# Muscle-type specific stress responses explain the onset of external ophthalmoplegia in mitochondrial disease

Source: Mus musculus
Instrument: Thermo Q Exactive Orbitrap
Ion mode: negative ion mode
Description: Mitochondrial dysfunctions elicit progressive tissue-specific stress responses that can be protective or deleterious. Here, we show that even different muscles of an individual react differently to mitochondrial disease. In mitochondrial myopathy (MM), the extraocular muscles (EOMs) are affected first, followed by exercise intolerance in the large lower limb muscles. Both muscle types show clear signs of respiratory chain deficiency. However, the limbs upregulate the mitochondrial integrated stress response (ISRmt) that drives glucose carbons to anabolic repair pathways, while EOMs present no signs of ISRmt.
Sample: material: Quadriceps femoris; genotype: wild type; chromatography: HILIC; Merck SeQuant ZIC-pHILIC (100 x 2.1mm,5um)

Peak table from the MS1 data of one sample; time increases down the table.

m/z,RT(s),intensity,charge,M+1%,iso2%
237.125,377,6.0e5,-,-,-
147.066,377,5.8e5,-,-,-
103.041,379,2.9e6,-,-,-
150.017,379,1.2e6,-,-,-
178.041,379,1.1e6,-,-,-
190.010,379,5.0e5,-,-,-
182.931,379,3.6e5,-,-,-
217.083,382,4.7e5,-,-,-
189.088,382,2.9e5,-,-,-
256.236,383,4.9e5,-,-,-
357.090,384,2.3e6,1,14,-
308.073,384,3.8e5,-,-,-
135.971,384,2.8e5,-,-,-
103.041,385,5.4e6,1,5,-
142.996,385,4.2e5,-,-,-
129.019,386,9.9e5,-,-,-
202.109,387,9.1e5,-,-,-
85.030,387,4.7e5,-,-,-
91.022,387,3.7e5,-,-,-
289.140,387,2.6e5,-,-,-
114.056,387,1.9e5,-,-,-
348.092,389,1.1e6,-,-,-
91.029,389,6.1e5,-,-,-
158.119,391,7.5e5,-,-,-
143.108,391,3.2e5,-,-,-
160.098,392,8.9e5,-,-,-
204.088,392,4.9e5,-,-,-
182.049,392,4.0e5,-,-,-
195.045,392,3.8e5,-,-,-
61.006,393,7.8e6,-,-,-
264.109,393,8.7e5,-,-,-
96.970,393,3.2e5,-,-,-
60.981,394,7.4e6,-,-,-
286.091,394,2.5e5,-,-,-
100.054,394,2.4e5,-,-,-
201.113,396,6.8e5,-,-,-
87.045,397,1.7e5,-,-,-
169.098,398,2.7e5,-,-,-
129.020,399,1.0e6,-,-,-
228.932,399,3.5e5,-,-,-
60.981,400,5.0e6,-,-,-
59.014,400,3.4e6,-,-,-
157.123,400,5.5e5,-,-,-
130.087,401,4.0e6,-,-,-
61.006,404,6.8e6,-,-,-
100.986,405,5.1e6,-,-,-
146.046,406,3.4e6,-,-,-
191.020,406,1.7e6,-,-,-
61.044,406,6.9e5,-,-,-
297.157,406,5.6e5,-,-,-
60.981,408,7.7e6,-,-,-
204.913,408,5.8e5,-,-,-
147.049,409,4.9e5,-,-,-
213.079,411,2.2e5,-,-,-
100.986,412,4.6e6,-,-,-
116.072,412,8.9e5,-,-,-
146.046,413,6.3e6,-,-,-
59.014,413,2.8e6,-,-,-
178.072,413,1.0e6,-,-,-
89.024,413,9.2e5,-,-,-
116.036,413,3.5e5,-,-,-
119.035,415,6.4e5,-,-,-
289.141,415,2.7e5,-,-,-
60.988,416,1.8e6,-,-,-
290.059,419,2.8e5,-,-,-
59.014,421,2.8e6,-,-,-
124.992,421,2.5e6,-,-,-
129.019,421,9.3e5,-,-,-
329.048,422,5.7e5,-,-,-
268.077,423,3.9e6,-,-,-
305.030,423,1.2e6,-,-,-
150.040,423,2.7e5,-,-,-
289.056,425,2.3e6,-,-,-
189.041,425,4.7e5,-,-,-
162.077,426,3.8e5,-,-,-
102.057,426,3.2e5,-,-,-
307.066,426,3.0e5,-,-,-
148.044,427,6.4e6,-,-,-
351.056,427,1.6e6,-,-,-
129.019,427,1.2e6,-,-,-
268.070,427,4.8e5,-,-,-
389.012,427,2.1e5,-,-,-
535.154,428,2.1e6,1,27,-
557.137,428,9.3e5,-,-,-
269.078,428,5.4e5,-,-,-
157.013,428,4.7e5,-,-,-
573.110,428,4.2e5,-,-,-
367.030,428,2.6e5,-,-,-
60.955,430,4.2e5,-,-,-
163.061,432,1.2e6,-,-,-
345.022,432,3.6e5,-,-,-
95.986,433,7.9e5,-,-,-
140.979,436,1.8e5,-,-,-
59.014,437,3.1e6,-,-,-
289.141,437,2.9e5,-,-,-
60.021,439,4.4e5,-,-,-
115.040,439,2.6e5,-,-,-
139.976,440,1.8e6,-,-,-
75.009,440,1.3e6,-,-,-
155.012,440,2.7e5,-,-,-
